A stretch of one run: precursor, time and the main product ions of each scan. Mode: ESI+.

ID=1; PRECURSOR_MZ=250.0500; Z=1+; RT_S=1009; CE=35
Ion m/z  norm. int.
54.5348  475
55.4049  521
63.2750  519
80.1524  502
88.3331  549
116.4915  625
119.7802  610
120.8411  696
125.2642  655
160.9676  999
172.4101  623
250.0526  710

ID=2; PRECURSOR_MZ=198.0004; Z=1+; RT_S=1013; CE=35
Ion m/z  norm. int.
95.0607  87
132.9189  91
174.9847  916
198.0006  999

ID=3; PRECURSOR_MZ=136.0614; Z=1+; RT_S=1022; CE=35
Ion m/z  norm. int.
91.0546  43
111.8868  32
136.0615  999

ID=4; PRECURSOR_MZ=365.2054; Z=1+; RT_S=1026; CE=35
Ion m/z  norm. int.
54.4356  66
66.7515  44
75.7126  50
85.2020  59
102.4488  53
193.1334  999
232.1724  65

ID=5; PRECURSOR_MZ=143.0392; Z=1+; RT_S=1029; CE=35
Ion m/z  norm. int.
78.9976  22
97.0077  155
102.0130  41
120.0236  999
143.0393  597

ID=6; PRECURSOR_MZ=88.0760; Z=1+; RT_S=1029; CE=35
Ion m/z  norm. int.
70.0657  226
88.0760  999

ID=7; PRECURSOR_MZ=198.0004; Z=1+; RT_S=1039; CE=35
Ion m/z  norm. int.
86.9419  72
152.1062  89
174.9843  999
198.0007  987

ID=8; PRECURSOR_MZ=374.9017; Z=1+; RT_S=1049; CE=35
Ion m/z  norm. int.
50.9241  880
54.3483  773
57.5792  855
60.5723  886
62.3241  793
68.8116  839
69.5177  814
80.5136  907
90.9028  999
129.7193  862
130.6639  940
138.3305  927
145.3109  848
199.2303  980

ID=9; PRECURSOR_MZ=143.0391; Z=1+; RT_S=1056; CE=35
Ion m/z  norm. int.
97.0079  145
102.0127  58
120.0236  999
143.0393  666

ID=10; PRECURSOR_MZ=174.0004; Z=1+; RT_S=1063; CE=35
Ion m/z  norm. int.
59.1689  344
81.5705  462
94.7909  426
105.3140  384
174.0002  999

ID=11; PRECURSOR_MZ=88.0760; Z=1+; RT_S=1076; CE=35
Ion m/z  norm. int.
70.0656  277
85.9631  11
88.0761  999

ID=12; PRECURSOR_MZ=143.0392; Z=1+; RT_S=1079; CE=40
Ion m/z  norm. int.
78.9973  29
97.0078  228
102.0128  48
120.0235  999
143.0393  668

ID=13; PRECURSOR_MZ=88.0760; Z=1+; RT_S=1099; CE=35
Ion m/z  norm. int.
66.0246  12
70.0657  233
88.0761  999

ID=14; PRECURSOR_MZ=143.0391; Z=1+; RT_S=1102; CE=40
Ion m/z  norm. int.
78.9974  38
97.0078  229
102.0131  57
120.0236  999
143.0393  616

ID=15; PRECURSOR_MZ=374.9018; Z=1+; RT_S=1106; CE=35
Ion m/z  norm. int.
60.9697  639
67.9118  648
78.0042  817
84.9326  678
228.1626  740
256.0268  799
338.8790  999

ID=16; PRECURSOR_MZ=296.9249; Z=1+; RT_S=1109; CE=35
Ion m/z  norm. int.
63.0198  89
153.0482  107
278.9154  999
296.9257  201

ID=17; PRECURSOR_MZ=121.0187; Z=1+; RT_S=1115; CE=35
Ion m/z  norm. int.
62.1243  494
78.7529  552
81.0702  999

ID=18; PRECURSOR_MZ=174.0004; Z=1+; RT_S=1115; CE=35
Ion m/z  norm. int.
64.5606  268
64.6000  280
64.7015  279
89.6740  359
98.3369  324
171.2867  353
174.0007  999

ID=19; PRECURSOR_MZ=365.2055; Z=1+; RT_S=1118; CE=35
Ion m/z  norm. int.
60.8655  55
63.1724  48
74.2219  54
88.2522  66
91.7720  61
193.1329  999
204.3855  63
271.0535  74
356.5768  70

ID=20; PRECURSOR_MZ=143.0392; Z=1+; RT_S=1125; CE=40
Ion m/z  norm. int.
78.9974  28
97.0079  224
102.0129  58
120.0236  999
143.0393  703

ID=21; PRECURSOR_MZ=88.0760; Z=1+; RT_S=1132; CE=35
Ion m/z  norm. int.
70.0419  11
70.0656  250
88.0760  999

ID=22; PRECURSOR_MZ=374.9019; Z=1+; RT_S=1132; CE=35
Ion m/z  norm. int.
59.0748  520
150.9142  688
156.9527  593
183.8936  601
229.8591  539
242.7869  552
326.6841  999
338.8352  538
338.8776  975

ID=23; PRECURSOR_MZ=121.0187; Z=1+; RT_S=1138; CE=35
Ion m/z  norm. int.
61.9523  293
71.9423  373
79.9356  296
80.9202  321
81.0703  999
114.0100  376

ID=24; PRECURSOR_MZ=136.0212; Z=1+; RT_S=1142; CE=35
Ion m/z  norm. int.
56.1941  44
63.0297  35
86.6990  36
120.2261  46
136.0212  999

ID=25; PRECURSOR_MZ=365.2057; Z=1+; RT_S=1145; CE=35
Ion m/z  norm. int.
134.1611  62
165.1387  110
193.1332  999
291.7954  65

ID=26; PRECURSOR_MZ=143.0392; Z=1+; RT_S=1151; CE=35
Ion m/z  norm. int.
78.9974  21
97.0078  155
102.0127  42
120.0236  999
143.0393  675

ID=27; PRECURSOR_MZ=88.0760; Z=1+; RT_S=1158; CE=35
Ion m/z  norm. int.
70.0657  255
88.0760  999

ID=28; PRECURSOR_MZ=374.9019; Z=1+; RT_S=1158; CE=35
Ion m/z  norm. int.
59.0962  549
60.8683  610
91.2348  999
100.1730  728
102.9526  644
145.4185  672
150.2856  615
156.8939  679
260.5325  665
273.0966  667

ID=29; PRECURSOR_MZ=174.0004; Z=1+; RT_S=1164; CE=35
Ion m/z  norm. int.
58.2004  217
58.7296  248
65.9368  211
66.7494  228
79.1806  252
87.4792  295
91.8136  224
106.3417  245
114.0610  217
117.7587  222
174.0011  999

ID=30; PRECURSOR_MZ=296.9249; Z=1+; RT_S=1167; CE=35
Ion m/z  norm. int.
79.9496  122
163.0936  126
278.9141  999
296.9263  297

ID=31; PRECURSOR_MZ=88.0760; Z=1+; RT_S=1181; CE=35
Ion m/z  norm. int.
53.0035  13
70.0656  281
85.9039  14
88.0760  999

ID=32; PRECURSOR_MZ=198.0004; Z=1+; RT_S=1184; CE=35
Ion m/z  norm. int.
58.8909  50
149.8179  76
174.9848  999
198.0001  981

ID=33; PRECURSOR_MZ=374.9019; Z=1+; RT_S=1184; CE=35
Ion m/z  norm. int.
123.0682  701
202.9380  755
253.1647  794
268.1971  999

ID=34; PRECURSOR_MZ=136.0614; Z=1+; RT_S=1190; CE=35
Ion m/z  norm. int.
74.9528  40
91.0546  53
136.0615  999

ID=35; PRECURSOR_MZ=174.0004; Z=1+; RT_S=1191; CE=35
Ion m/z  norm. int.
82.8790  171
112.9981  196
131.9266  177
142.0416  184
174.0004  999

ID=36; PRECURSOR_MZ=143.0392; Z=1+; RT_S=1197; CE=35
Ion m/z  norm. int.
78.9973  29
97.0080  135
102.0130  74
120.0236  999
143.0393  696

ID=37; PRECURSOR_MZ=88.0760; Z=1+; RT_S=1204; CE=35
Ion m/z  norm. int.
68.8788  12
70.0656  230
88.0760  999

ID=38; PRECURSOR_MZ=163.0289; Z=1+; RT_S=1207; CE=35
Ion m/z  norm. int.
105.0337  537
130.1504  453
140.0135  814
163.0287  999

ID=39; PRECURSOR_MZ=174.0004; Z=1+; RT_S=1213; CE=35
Ion m/z  norm. int.
53.4981  160
53.6509  161
61.6125  213
75.0917  262
81.3626  203
83.3138  193
91.2364  219
98.8153  186
100.1975  200
100.3093  219
102.7871  205
114.5482  205
125.2374  223
135.7274  240
136.6576  250
146.1627  261
174.0007  999

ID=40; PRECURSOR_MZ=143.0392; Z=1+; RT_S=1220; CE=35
Ion m/z  norm. int.
78.9971  23
97.0079  151
102.0132  54
120.0235  999
143.0393  730

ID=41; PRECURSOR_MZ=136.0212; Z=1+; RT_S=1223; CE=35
Ion m/z  norm. int.
61.0615  32
64.9001  40
136.0214  999

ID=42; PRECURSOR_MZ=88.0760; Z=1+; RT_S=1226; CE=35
Ion m/z  norm. int.
70.0656  260
88.0760  999

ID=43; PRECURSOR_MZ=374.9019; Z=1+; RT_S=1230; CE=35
Ion m/z  norm. int.
54.0118  386
102.9949  321
119.0793  319
181.0721  397
338.8818  999

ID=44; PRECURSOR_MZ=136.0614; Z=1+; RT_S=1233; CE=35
Ion m/z  norm. int.
51.8505  40
55.6386  36
61.4729  47
62.3834  41
76.3249  45
89.6455  47
100.2049  51
113.1661  50
132.9651  43
136.0615  999

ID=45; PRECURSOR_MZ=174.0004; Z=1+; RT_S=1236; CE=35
Ion m/z  norm. int.
74.9064  311
95.8781  264
167.9745  284
174.0012  999

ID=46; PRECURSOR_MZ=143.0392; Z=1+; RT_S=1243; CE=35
Ion m/z  norm. int.
97.0078  138
102.0128  58
120.0236  999
143.0393  671

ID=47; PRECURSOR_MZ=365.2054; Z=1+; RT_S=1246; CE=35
Ion m/z  norm. int.
54.9425  47
55.7841  55
56.2933  48
57.1923  60
91.2355  87
165.1382  92
193.1333  999

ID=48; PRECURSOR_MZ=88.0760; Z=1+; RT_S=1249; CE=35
Ion m/z  norm. int.
51.9524  9
57.0868  8
70.0657  220
88.0760  999

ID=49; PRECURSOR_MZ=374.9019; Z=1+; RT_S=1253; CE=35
Ion m/z  norm. int.
92.0169  400
117.9599  460
140.0884  481
190.0221  473
338.8805  999

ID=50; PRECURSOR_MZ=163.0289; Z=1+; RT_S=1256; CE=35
Ion m/z  norm. int.
105.0337  305
120.0237  290
122.0028  280
140.0135  619
145.0188  464
163.0283  999

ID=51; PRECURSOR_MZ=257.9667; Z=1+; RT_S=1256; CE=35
Ion m/z  norm. int.
50.7442  93
51.1814  103
64.1594  108
72.5621  113
78.2890  146
87.3548  139
90.1883  116
94.4165  148
113.5050  129
152.3958  136
234.9508  999
252.9615  145
257.9670  843

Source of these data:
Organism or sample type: Mus musculus
MS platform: Thermo Q Exactive Orbitrap
This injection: material: placenta; genotype: wild type; method: HILIC, polarity switching, 13C-glucose tracing; chromatography: HILIC; SeQuant ZIC-HILIC (150 x 2.1mm,5um)
Data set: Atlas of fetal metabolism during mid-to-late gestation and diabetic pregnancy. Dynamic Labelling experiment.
